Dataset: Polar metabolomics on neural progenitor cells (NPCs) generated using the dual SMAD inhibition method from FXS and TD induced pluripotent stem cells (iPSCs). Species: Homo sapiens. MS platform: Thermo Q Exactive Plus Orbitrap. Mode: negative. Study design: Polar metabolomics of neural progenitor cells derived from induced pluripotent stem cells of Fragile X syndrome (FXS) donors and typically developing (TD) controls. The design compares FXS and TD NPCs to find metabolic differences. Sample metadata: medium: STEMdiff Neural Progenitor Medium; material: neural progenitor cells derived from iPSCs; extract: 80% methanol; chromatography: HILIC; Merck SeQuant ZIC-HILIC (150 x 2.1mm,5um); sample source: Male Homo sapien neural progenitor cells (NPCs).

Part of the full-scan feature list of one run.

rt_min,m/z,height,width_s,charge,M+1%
4.89,103.998,1.7e5,26,-,-
4.98,117.019,1.2e6,7,-,-
4.98,120.019,1.2e6,19,-,-
4.98,166.061,1.1e6,44,-,-
4.98,196.062,1.0e6,7,-,-
4.98,132.019,9.7e5,16,-,-
4.98,147.030,9.7e5,7,-,-
4.98,212.094,9.5e5,30,-,-
4.98,162.077,9.1e5,53,-,-
4.98,174.066,9.1e5,14,-,-
4.98,200.057,8.9e5,55,-,-
4.98,140.045,8.8e5,81,-,-
4.98,179.057,8.0e5,34,-,-
4.98,155.035,7.8e5,7,-,-
4.98,205.072,7.6e5,24,-,-
4.98,151.061,6.9e5,23,-,-
4.98,203.057,6.2e5,50,-,-
4.98,185.046,5.7e5,21,-,-
4.98,180.077,5.5e5,55,-,-
4.98,218.068,5.4e5,7,-,-
4.98,232.084,5.3e5,34,-,-
4.98,123.030,4.9e5,13,-,-
4.98,201.089,4.7e5,24,-,-
4.98,84.019,4.6e5,38,-,-
4.98,230.068,4.5e5,16,-,-
4.98,187.073,4.5e5,27,-,-
4.98,251.105,4.4e5,14,-,-
4.98,212.057,4.3e5,14,-,-
4.98,126.018,4.1e5,23,-,-
4.98,119.035,3.9e5,17,-,-
4.98,144.019,3.9e5,14,-,-
4.98,269.116,3.8e5,7,-,-
4.98,227.068,3.7e5,5,-,-
4.98,151.070,3.6e5,155,-,-
4.98,206.068,3.6e5,6,-,-
4.98,182.056,3.4e5,7,-,-
4.98,174.041,3.4e5,54,-,-
4.98,164.065,3.3e5,64,-,-
4.98,153.066,3.1e5,41,-,-
4.98,215.057,3.1e5,9,-,-
4.98,239.068,3.0e5,5,-,-
4.98,192.041,3.0e5,24,-,-
4.98,207.052,2.9e5,13,-,-
4.98,199.098,2.9e5,14,-,-
4.98,127.014,2.9e5,19,-,-
4.98,192.088,2.9e5,16,-,-
4.98,174.030,2.8e5,7,-,-
4.98,259.095,2.7e5,8,-,-
4.98,154.025,2.6e5,11,-,-
4.98,215.105,2.5e5,13,-,-
4.98,181.072,2.5e5,11,-,-
4.98,176.093,2.4e5,20,-,-
4.98,195.067,2.4e5,26,-,-
4.98,201.041,2.2e5,10,-,-
4.98,195.052,2.2e5,47,-,-
4.98,188.065,2.2e5,6,-,-
4.98,233.068,2.1e5,11,-,-
4.98,238.073,2.1e5,17,-,-
4.98,217.109,2.0e5,11,-,-
4.98,126.066,2.0e5,24,-,-
4.98,279.100,1.9e5,6,-,-
4.98,265.121,1.8e5,10,-,-
4.98,248.115,1.5e5,6,-,-
5.01,214.073,1.2e6,31,-,-
5.01,116.034,1.0e6,11,-,-
5.01,115.014,8.8e5,7,-,-
5.01,76.003,8.3e5,26,-,-
5.01,204.088,8.0e5,13,-,-
5.01,98.035,8.0e5,40,-,-
5.01,211.073,7.7e5,50,-,-
5.01,104.024,7.2e5,13,-,-
5.01,135.019,7.1e5,57,-,-
5.01,193.072,6.8e5,23,-,-
5.01,76.987,6.4e5,13,-,-
5.01,109.003,5.2e5,7,-,-
5.01,217.072,4.5e5,11,-,-
5.01,182.046,4.5e5,7,-,-
5.01,170.046,4.4e5,7,-,-
5.01,72.992,4.2e5,13,-,-
5.01,215.093,3.8e5,16,-,-
5.01,187.081,3.7e5,17,-,-
5.01,85.003,3.7e5,7,-,-
5.01,132.029,3.6e5,7,-,-
5.01,219.088,3.5e5,51,-,-
5.01,164.057,3.1e5,16,-,-
5.01,215.068,3.1e5,17,-,-
5.01,156.040,2.7e5,7,-,-
5.01,154.946,2.7e5,31,-,-
5.01,169.097,2.6e5,48,-,-
5.01,179.093,2.5e5,13,-,-
5.01,188.082,2.4e5,23,-,-
5.01,141.020,2.3e5,6,-,-
5.01,163.025,2.1e5,14,-,-
5.01,178.025,1.9e5,7,-,-
5.01,204.052,1.9e5,10,-,-
5.01,103.029,1.9e5,17,-,-
5.01,163.050,1.9e5,14,-,-
5.01,101.982,1.8e5,11,-,-
5.01,142.061,1.7e5,13,-,-
5.01,147.074,1.6e5,30,-,-
5.01,96.019,1.6e5,23,-,-
5.03,258.921,3.1e5,47,-,-
5.03,206.046,1.6e5,14,-,-
5.05,172.957,1.1e6,33,-,-
5.08,89.019,9.6e5,11,-,-
5.08,91.039,2.8e5,20,-,-
5.08,124.047,1.8e5,14,-,-
5.10,270.976,1.0e6,14,-,-
5.10,89.014,5.0e5,6,-,-
5.10,89.050,4.6e5,7,-,-
5.10,287.990,2.9e5,13,-,-
5.10,199.037,2.5e5,17,-,-
5.10,258.079,2.1e5,12,-,-
5.10,334.027,1.6e5,11,-,-
5.10,182.042,1.6e5,9,-,-
5.10,195.088,1.5e5,6,-,-
5.13,89.021,1.0e6,17,-,-
5.13,89.030,6.2e5,13,-,-
5.13,88.996,4.7e5,7,-,-
5.13,115.019,4.5e5,13,-,-
5.13,96.968,2.4e5,47,-,-
5.13,89.433,2.3e5,7,-,-
5.13,366.963,1.9e5,14,-,-
5.15,288.986,1.0e6,13,-,-
5.15,192.997,3.2e5,13,-,-
5.15,88.616,2.2e5,14,-,-
5.15,298.914,2.0e5,43,-,-
5.15,289.986,1.4e5,10,-,-
5.17,269.979,2.5e5,13,-,-
5.17,74.992,1.6e5,11,-,-
5.17,122.031,1.5e5,10,-,-
5.17,221.012,1.4e5,13,-,-
5.20,87.007,1.2e6,23,-,-
5.20,102.055,3.4e5,24,-,-
5.20,71.012,3.3e5,24,-,-
5.20,162.959,2.9e5,31,-,-
5.20,160.087,2.0e5,6,-,-
5.20,181.051,1.9e5,27,-,-
5.20,227.093,1.8e5,32,-,-
5.22,89.027,4.8e5,16,-,-
5.22,89.017,3.2e5,14,-,-
5.22,226.084,2.6e5,30,-,-
5.22,283.164,2.5e5,9,-,-
5.25,89.020,1.1e6,7,-,-
5.25,89.026,1.0e6,13,-,-
5.25,79.029,4.4e5,30,-,-
5.25,124.058,3.1e5,19,-,-
5.25,85.003,2.9e5,26,-,-
5.25,101.034,2.1e5,21,-,-
5.25,204.052,1.9e5,14,-,-
5.25,102.018,1.8e5,9,-,-
5.25,175.098,1.5e5,14,-,-
5.27,100.984,4.8e5,64,-,-
5.27,103.039,3.9e5,26,-,-
5.27,106.043,3.7e5,20,-,-
5.27,129.029,3.0e5,13,-,-
5.27,132.029,2.8e5,19,-,-
5.27,192.088,2.3e5,20,-,-
5.27,149.071,2.2e5,21,-,-
5.27,176.093,2.2e5,18,-,-
5.27,125.054,2.2e5,18,-,-
5.27,131.060,1.9e5,21,-,-
5.27,151.025,1.9e5,6,-,-
5.27,336.899,1.8e5,37,-,-
5.27,169.061,1.7e5,11,-,-
5.29,117.019,7.9e5,7,-,-
5.29,264.100,3.1e5,18,-,-
5.29,174.086,2.2e5,16,-,-
5.29,148.070,2.1e5,18,-,-
5.29,186.066,2.0e5,7,-,-
5.29,174.030,1.8e5,6,-,-
5.29,228.932,1.7e5,29,-,-
5.29,166.025,1.5e5,13,-,-
5.32,146.965,8.0e5,7,-,-
5.32,178.081,2.1e5,20,-,-
5.32,313.931,1.6e5,7,1,12
5.34,235.953,3.7e5,6,-,-
5.34,281.050,2.6e5,5,-,-
5.34,164.057,2.3e5,30,-,-
5.34,152.001,1.7e5,7,-,-
5.36,322.069,6.0e5,6,1,16
5.36,176.065,3.1e5,23,-,-
5.36,299.066,2.6e5,7,-,-
5.36,209.067,2.2e5,16,-,-
5.36,108.027,1.7e5,11,-,-
5.36,222.063,1.7e5,10,-,-
5.36,171.030,1.6e5,9,-,-
5.37,456.154,1.8e5,7,-,-
5.39,110.071,3.3e5,16,-,-
5.39,197.057,2.2e5,19,-,-
5.39,201.041,2.0e5,16,-,-
5.39,167.045,1.7e5,8,-,-
5.39,519.155,1.5e5,6,-,-
5.39,142.061,1.4e5,6,-,-
5.41,411.057,5.8e5,7,1,17
5.41,437.053,1.6e5,7,-,-
5.42,280.079,2.0e5,7,-,-
5.43,419.043,3.5e5,7,1,18
5.46,117.019,8.5e5,10,-,-
5.46,154.061,6.6e5,18,-,-
